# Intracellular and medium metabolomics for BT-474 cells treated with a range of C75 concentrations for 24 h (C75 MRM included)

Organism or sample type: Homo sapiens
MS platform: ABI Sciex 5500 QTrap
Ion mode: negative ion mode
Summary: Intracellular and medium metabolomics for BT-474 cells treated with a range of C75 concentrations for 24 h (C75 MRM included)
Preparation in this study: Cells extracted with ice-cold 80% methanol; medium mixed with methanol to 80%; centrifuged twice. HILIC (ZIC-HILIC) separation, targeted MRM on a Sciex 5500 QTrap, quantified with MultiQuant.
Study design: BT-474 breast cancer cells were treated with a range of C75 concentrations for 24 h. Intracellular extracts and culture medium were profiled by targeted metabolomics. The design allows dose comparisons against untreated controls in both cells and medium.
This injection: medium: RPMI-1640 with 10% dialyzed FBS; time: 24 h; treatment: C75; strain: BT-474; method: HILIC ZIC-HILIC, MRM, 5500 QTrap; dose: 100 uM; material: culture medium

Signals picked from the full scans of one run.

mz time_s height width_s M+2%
128.035 383 5.7e6 9 -
79.957 388 2.2e5 8 -
78.960 390 6.0e2 8 -
78.960 392 8.6e2 4 -
88.040 394 8.9e6 10 -
115.004 395 3.1e6 8 -
78.960 395 5.8e2 3 -
88.040 396 9.1e6 11 -
78.960 399 5.8e2 5 -
78.960 399 3.8e2 11 -
87.009 402 1.1e4 11 -
115.004 403 9.6e5 4 -
99.009 411 1.7e4 10 -
73.033 412 1.3e5 11 -
78.960 412 8.6e2 6 -
78.960 416 8.9e2 4 -
408.011 419 1.2e2 11 -
79.957 422 2.0e3 5 -
120.012 429 9.6e6 12 -
74.007 429 3.6e6 10 -
120.012 431 2.7e5 9 -
78.960 433 1.1e3 5 -
115.004 440 4.6e4 6 -
115.004 446 3.7e5 9 -
71.014 446 1.4e5 9 -
71.014 446 3.7e4 10 -
78.960 446 1.8e3 15 -
78.960 451 1.5e3 13 -
408.011 458 9.9e1 7 -
78.960 459 1.9e3 5 -
78.960 462 1.6e3 7 -
78.960 465 1.9e3 6 -
78.960 491 1.6e3 5 -
78.960 493 1.8e3 26 -
78.960 496 1.9e3 16 -
408.011 499 9.9e1 18 -
173.009 499 5.1e3 19 -
111.009 500 3.9e4 23 -
78.960 524 1.5e3 9 -
408.011 527 9.9e1 7 -
78.960 536 2.1e3 8 -
111.009 537 2.2e5 35 -
408.011 540 2.0e2 3 -
78.960 544 1.6e3 9 -
78.960 545 1.7e3 6 -
173.009 550 2.4e4 39 -
131.083 781 1.1e7 23 -
156.078 781 1.1e6 19 -
156.078 964 1.3e3 2 -
